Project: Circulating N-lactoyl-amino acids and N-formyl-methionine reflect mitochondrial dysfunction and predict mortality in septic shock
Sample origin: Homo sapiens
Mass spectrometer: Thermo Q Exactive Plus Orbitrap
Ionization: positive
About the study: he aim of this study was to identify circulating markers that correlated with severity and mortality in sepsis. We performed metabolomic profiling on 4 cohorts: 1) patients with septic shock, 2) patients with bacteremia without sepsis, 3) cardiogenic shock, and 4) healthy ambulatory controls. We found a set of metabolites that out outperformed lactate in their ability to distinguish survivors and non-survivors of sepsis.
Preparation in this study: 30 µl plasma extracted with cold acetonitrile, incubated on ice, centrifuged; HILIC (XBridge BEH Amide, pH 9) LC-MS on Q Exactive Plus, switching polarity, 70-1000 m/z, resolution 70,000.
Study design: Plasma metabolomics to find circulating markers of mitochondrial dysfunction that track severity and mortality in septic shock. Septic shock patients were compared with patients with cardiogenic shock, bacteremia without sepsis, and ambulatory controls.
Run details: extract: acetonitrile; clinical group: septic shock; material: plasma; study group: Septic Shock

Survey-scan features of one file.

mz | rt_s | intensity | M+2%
349.089 | 332 | 3.4e6 | 3
387.045 | 332 | 2.9e6 | -
328.160 | 332 | 2.3e6 | -
322.920 | 332 | 2.1e6 | -
396.967 | 332 | 2.0e6 | -
295.980 | 332 | 1.9e6 | -
393.957 | 332 | 1.6e6 | -
170.033 | 333 | 3.2e7 | 7
132.077 | 333 | 2.5e7 | -
207.989 | 333 | 1.9e7 | 14
135.096 | 333 | 6.0e6 | -
96.928 | 333 | 5.5e6 | -
522.978 | 333 | 2.6e6 | -
173.052 | 335 | 9.0e6 | -
211.007 | 335 | 4.7e6 | -
305.966 | 335 | 3.6e6 | -
152.022 | 335 | 2.0e6 | -
209.125 | 337 | 1.2e8 | 7
93.065 | 337 | 3.3e6 | -
307.102 | 337 | 2.6e6 | -
200.069 | 338 | 9.2e7 | 7
140.995 | 338 | 7.7e6 | 7
370.230 | 338 | 3.3e6 | -
379.287 | 338 | 1.9e6 | -
203.087 | 338 | 1.5e6 | -
332.274 | 339 | 1.0e7 | -
165.131 | 339 | 6.7e6 | -
323.218 | 339 | 5.3e6 | -
341.331 | 339 | 5.0e6 | -
195.977 | 339 | 1.7e6 | -
162.113 | 340 | 4.2e8 | 1
171.169 | 340 | 3.7e8 | 1
120.066 | 340 | 8.9e6 | -
170.163 | 340 | 3.6e6 | -
102.055 | 340 | 2.0e6 | -
317.056 | 340 | 2.0e6 | -
129.066 | 342 | 1.8e7 | -
153.158 | 343 | 3.0e7 | -
144.927 | 343 | 2.4e7 | -
184.094 | 343 | 1.7e7 | -
193.151 | 343 | 1.4e7 | -
173.030 | 343 | 5.5e6 | -
300.946 | 343 | 3.7e6 | -
151.048 | 343 | 3.5e6 | -
78.956 | 343 | 3.4e6 | -
218.943 | 343 | 3.3e6 | -
146.926 | 343 | 1.8e6 | -
202.969 | 344 | 1.4e7 | -
120.966 | 344 | 1.2e7 | -
191.114 | 344 | 8.4e6 | -
175.140 | 344 | 4.7e6 | -
266.097 | 344 | 2.3e6 | -
286.970 | 344 | 1.8e6 | -
285.975 | 344 | 1.6e6 | -
122.010 | 345 | 1.4e7 | -
286.016 | 345 | 9.2e6 | -
366.975 | 345 | 8.1e6 | 8
284.009 | 345 | 7.4e6 | -
448.978 | 345 | 5.7e6 | 7
530.981 | 345 | 3.2e6 | 8
104.989 | 345 | 3.1e6 | -
450.022 | 345 | 3.0e6 | -
368.019 | 345 | 2.8e6 | -
275.154 | 345 | 2.5e6 | -
366.012 | 345 | 2.1e6 | -
448.015 | 345 | 2.0e6 | -
204.013 | 345 | 1.9e6 | -
309.977 | 345 | 1.8e6 | -
612.984 | 345 | 1.5e6 | -
254.983 | 346 | 2.6e6 | -
269.013 | 346 | 2.5e6 | -
532.025 | 346 | 2.4e6 | -
530.018 | 346 | 1.6e6 | -
761.017 | 348 | 1.3e7 | 6
671.210 | 348 | 2.9e6 | -
104.989 | 348 | 2.2e6 | -
144.985 | 350 | 4.0e6 | -
679.013 | 351 | 2.2e7 | -
843.020 | 351 | 8.5e6 | 8
567.990 | 351 | 8.1e6 | -
598.014 | 351 | 6.2e6 | -
608.991 | 351 | 5.7e6 | -
731.995 | 351 | 3.0e6 | -
772.997 | 351 | 2.3e6 | -
568.491 | 351 | 2.2e6 | -
825.980 | 351 | 1.9e6 | -
609.493 | 351 | 1.7e6 | -
104.992 | 352 | 3.9e8 | -
186.995 | 352 | 2.7e8 | -
268.987 | 352 | 3.6e6 | -
925.023 | 352 | 3.5e6 | 8
690.994 | 352 | 3.3e6 | -
365.105 | 352 | 2.0e6 | -
229.155 | 352 | 1.6e6 | -
268.979 | 352 | 1.6e6 | -
146.019 | 353 | 1.4e7 | -
268.984 | 353 | 3.8e6 | -
649.993 | 353 | 3.5e6 | -
485.986 | 353 | 2.4e6 | -
128.954 | 354 | 1.1e8 | -
191.040 | 354 | 2.6e7 | -
169.058 | 354 | 1.5e7 | -
147.076 | 354 | 9.2e6 | -
355.046 | 354 | 8.9e6 | -
273.043 | 354 | 8.2e6 | -
130.050 | 354 | 5.5e6 | -
437.049 | 354 | 4.9e6 | -
519.052 | 354 | 4.8e6 | -
601.055 | 354 | 3.8e6 | -
295.025 | 354 | 2.1e6 | -
683.059 | 354 | 1.7e6 | -
213.022 | 354 | 1.7e6 | -
151.048 | 354 | 1.6e6 | -
379.008 | 354 | 1.6e6 | -
186.988 | 355 | 2.1e6 | -
200.041 | 357 | 2.3e6 | -
156.077 | 357 | 1.9e6 | -
178.059 | 357 | 1.9e6 | -
235.027 | 358 | 2.0e6 | -
153.024 | 359 | 8.4e6 | -
144.985 | 359 | 4.1e6 | -
317.030 | 359 | 3.6e6 | -
150.014 | 359 | 3.4e6 | -
104.107 | 360 | 1.1e7 | -
280.092 | 360 | 6.3e6 | -
362.095 | 360 | 3.1e6 | -
177.025 | 360 | 2.6e6 | -
146.118 | 361 | 7.3e6 | -
104.996 | 361 | 3.2e6 | -
168.100 | 361 | 2.3e6 | -
250.102 | 361 | 1.7e6 | -
104.997 | 365 | 2.7e6 | -
192.024 | 366 | 4.9e6 | -
214.006 | 366 | 4.3e6 | -
220.067 | 366 | 3.6e6 | -
198.085 | 366 | 3.1e6 | -
148.060 | 366 | 2.7e6 | -
234.918 | 366 | 2.4e6 | -
296.009 | 366 | 2.1e6 | -
384.073 | 366 | 1.8e6 | -
128.954 | 367 | 1.5e8 | 1
160.133 | 367 | 6.1e6 | -
316.921 | 367 | 3.9e6 | -
210.957 | 367 | 3.8e6 | -
168.946 | 367 | 1.7e6 | -
250.949 | 369 | 1.3e7 | -
104.992 | 370 | 3.8e8 | -
226.988 | 370 | 6.5e7 | -
292.960 | 370 | 6.4e7 | -
332.952 | 370 | 6.8e6 | -
644.933 | 370 | 5.6e6 | -
562.930 | 370 | 5.4e6 | -
144.985 | 370 | 5.0e6 | -
726.936 | 370 | 4.8e6 | -
480.927 | 370 | 4.8e6 | -
509.948 | 370 | 4.3e6 | -
550.949 | 370 | 4.3e6 | -
398.924 | 370 | 3.8e6 | -
496.958 | 370 | 3.6e6 | -
414.955 | 370 | 3.2e6 | -
632.952 | 370 | 3.1e6 | -
375.966 | 370 | 2.8e6 | -
468.946 | 370 | 2.8e6 | -
472.997 | 370 | 2.4e6 | -
376.942 | 370 | 2.4e6 | -
390.994 | 370 | 2.2e6 | -
540.948 | 370 | 2.1e6 | -
458.945 | 370 | 2.1e6 | -
603.931 | 370 | 2.0e6 | -
521.928 | 370 | 1.8e6 | -
685.935 | 370 | 1.8e6 | -
188.999 | 371 | 2.2e6 | -
890.942 | 371 | 2.2e6 | -
837.960 | 371 | 2.1e6 | -
498.469 | 371 | 1.7e6 | -
784.978 | 374 | 1.1e7 | -
567.990 | 374 | 9.4e6 | -
866.981 | 374 | 7.3e6 | -
497.967 | 374 | 6.8e6 | -
661.973 | 374 | 5.1e6 | -
808.939 | 374 | 4.0e6 | -
690.994 | 374 | 3.8e6 | -
293.963 | 374 | 3.4e6 | -
591.951 | 374 | 3.2e6 | -
714.955 | 374 | 3.1e6 | -
578.961 | 374 | 2.7e6 | -
755.957 | 374 | 2.4e6 | -
104.989 | 374 | 2.4e6 | -
609.493 | 374 | 1.8e6 | -
621.473 | 374 | 1.8e6 | -
187.004 | 374 | 1.7e6 | -
268.999 | 375 | 5.0e8 | 1
351.001 | 375 | 1.5e8 | 2
433.005 | 375 | 1.2e8 | 2
515.008 | 375 | 7.5e7 | 3
597.010 | 375 | 4.1e7 | -
374.963 | 375 | 3.6e7 | -
538.969 | 375 | 3.2e7 | -
456.966 | 375 | 2.7e7 | 4
679.014 | 375 | 2.4e7 | 5
